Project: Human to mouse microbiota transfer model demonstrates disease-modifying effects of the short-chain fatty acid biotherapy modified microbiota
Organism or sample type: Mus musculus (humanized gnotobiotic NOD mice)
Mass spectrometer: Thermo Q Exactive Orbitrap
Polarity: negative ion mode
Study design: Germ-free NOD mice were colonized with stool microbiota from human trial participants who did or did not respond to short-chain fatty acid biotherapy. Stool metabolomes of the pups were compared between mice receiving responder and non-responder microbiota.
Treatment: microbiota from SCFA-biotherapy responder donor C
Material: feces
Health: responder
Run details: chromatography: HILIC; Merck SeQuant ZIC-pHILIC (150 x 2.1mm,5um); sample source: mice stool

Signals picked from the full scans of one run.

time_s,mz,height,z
938,273.145,7.8e5,-
938,117.034,4.2e5,-
938,338.087,4.0e5,-
938,189.051,2.2e5,-
939,335.146,2.2e6,-
939,195.041,1.3e6,-
939,279.107,4.7e5,-
939,286.124,3.4e5,-
939,311.099,2.2e5,-
940,90.971,1.3e6,-
940,203.067,4.9e5,-
940,329.147,3.3e5,-
940,154.975,3.3e5,-
940,300.085,2.6e5,-
940,450.199,2.5e5,-
941,99.009,5.2e5,-
941,233.078,5.0e5,-
941,222.077,3.4e5,-
941,171.041,3.4e5,-
942,167.035,1.4e6,-
942,471.085,6.8e5,2
942,295.082,5.2e5,-
942,251.056,5.2e5,-
942,148.061,2.9e5,-
943,129.019,2.0e6,1
943,260.041,5.0e5,-
943,495.169,4.5e5,1
943,943.177,3.3e5,-
943,178.072,3.1e5,-
943,284.089,2.9e5,-
943,346.055,1.2e6,1
943,358.161,9.7e5,1
943,443.178,8.8e5,1
943,313.721,3.2e5,3
944,294.083,7.8e5,-
944,343.082,4.7e5,-
944,117.012,2.9e5,-
945,432.174,9.5e5,-
945,470.148,4.7e5,-
946,132.066,2.5e6,1
946,280.069,3.5e5,-
947,405.115,1.0e6,1
947,210.052,5.4e5,-
947,168.030,3.7e5,-
948,322.114,5.4e5,-
948,301.104,3.6e5,-
948,469.153,2.6e5,-
949,305.088,1.0e6,1
949,154.051,5.9e5,-
949,321.131,3.7e5,-
950,365.099,3.6e5,-
950,369.166,2.6e5,-
950,134.047,2.6e5,-
950,181.051,2.3e5,-
951,468.150,9.6e5,-
951,232.046,5.2e5,-
951,286.067,4.1e5,-
951,230.067,3.9e5,-
951,163.040,3.2e5,-
951,210.992,2.8e5,-
952,196.070,3.3e5,-
952,300.071,2.9e5,-
953,337.077,3.5e5,-
953,516.204,2.9e5,-
953,639.109,2.9e5,1
954,212.044,4.7e5,-
954,367.087,2.3e5,-
955,315.131,2.1e6,1
955,363.091,6.2e5,-
955,241.002,2.5e5,-
955,322.077,2.4e5,-
956,218.012,1.3e6,1
956,296.089,9.1e5,1
957,181.014,4.9e5,-
957,377.085,2.9e5,-
958,446.153,2.9e5,-
959,473.150,6.4e5,-
959,108.042,2.9e5,-
959,323.134,2.8e5,-
959,293.136,2.7e5,-
959,446.187,2.3e5,-
960,313.140,7.0e5,1
960,342.112,2.6e5,-
960,195.030,2.5e5,-
961,299.136,1.7e6,1
962,339.108,6.0e5,-
963,349.161,3.9e5,-
963,322.044,3.8e5,-
963,229.046,3.3e5,-
963,291.072,2.8e5,-
963,160.025,2.8e5,-
964,257.067,7.5e5,-
964,217.035,2.9e5,-
966,116.017,4.1e5,-
966,128.017,3.0e5,-
966,232.028,1.9e6,1
966,305.081,1.2e6,1
966,289.140,4.7e5,-
966,255.051,3.5e5,-
966,157.014,2.5e5,-
967,359.062,1.3e6,-
967,293.045,4.0e5,-
968,223.046,2.4e6,1
968,281.125,4.6e5,-
968,258.061,4.5e5,-
968,237.007,3.1e5,-
969,240.051,9.1e5,1
969,268.086,7.8e5,1
969,301.116,2.7e5,-
969,255.135,2.4e5,-
970,240.018,8.4e5,-
970,286.060,4.8e5,-
971,286.079,3.3e5,-
972,321.087,4.4e5,-
972,221.012,2.9e5,-
972,259.023,2.9e5,-
972,179.027,2.8e5,-
972,360.065,2.3e5,-
973,333.059,4.0e5,1
973,327.156,2.2e5,-
975,379.064,1.9e6,1
975,218.067,7.0e5,-
975,212.023,4.3e5,-
975,332.146,4.2e5,-
975,284.023,2.7e5,-
975,333.082,2.4e5,-
976,167.997,8.7e5,-
976,173.009,3.5e5,-
978,260.023,8.0e5,-
979,715.472,3.0e5,-
979,421.140,3.4e5,-
980,286.003,5.5e5,1
980,489.302,5.2e5,-
981,371.082,3.1e5,-
981,247.030,2.7e5,-
982,142.498,2.4e5,-
983,230.030,2.1e6,1
983,168.030,7.1e5,1
983,130.525,3.3e5,-
983,307.114,2.7e5,-
983,114.512,2.5e5,-
984,272.077,2.3e5,-
985,325.092,7.4e5,1
985,352.088,4.0e5,-
985,300.012,3.8e5,-
985,291.119,2.8e5,-
986,381.214,6.4e5,-
986,293.099,2.6e5,-
987,89.024,3.0e5,-
988,315.131,1.6e6,1
988,260.125,1.0e6,1
988,260.034,8.2e5,1
989,178.072,5.6e5,-
990,322.077,4.2e5,1
991,172.917,1.7e6,-
991,327.083,1.5e6,1
991,261.145,6.9e5,1
991,276.072,1.5e6,1
991,323.146,1.0e6,1
991,140.979,2.3e5,-
991,314.028,2.2e5,-
992,97.984,3.0e5,-
993,187.025,5.0e5,-
994,274.105,6.5e5,-
994,295.130,4.8e5,-
994,203.067,3.0e5,-
994,176.028,2.5e5,-
995,487.305,1.5e6,-
995,290.088,1.4e6,1
995,96.970,5.6e5,-
995,274.140,3.1e5,-
995,156.952,3.0e5,-
997,367.198,6.7e5,1
997,141.974,4.7e5,-
997,238.888,2.4e5,-
997,303.131,2.3e5,-
998,156.939,2.8e5,-
999,353.072,1.3e6,1
999,138.941,1.3e6,-
999,254.861,5.4e5,-
999,222.885,4.0e5,-
999,119.002,2.5e5,-
999,338.815,2.3e5,-
1000,162.947,1.2e6,-
1000,336.818,6.6e5,-
1000,398.817,2.9e5,-
1000,436.773,2.6e5,-
1000,163.025,2.4e5,-
1001,238.859,8.3e5,-
1001,204.913,4.3e5,-
1001,282.888,2.7e5,-
1001,374.772,2.3e5,-
1002,220.887,2.3e6,-
1002,451.328,1.1e6,-
1002,139.503,8.9e5,-
1003,280.013,2.0e6,1
1003,298.861,7.1e5,-
1003,331.126,4.2e5,-
1003,317.969,3.0e5,-
1003,358.799,2.6e5,-
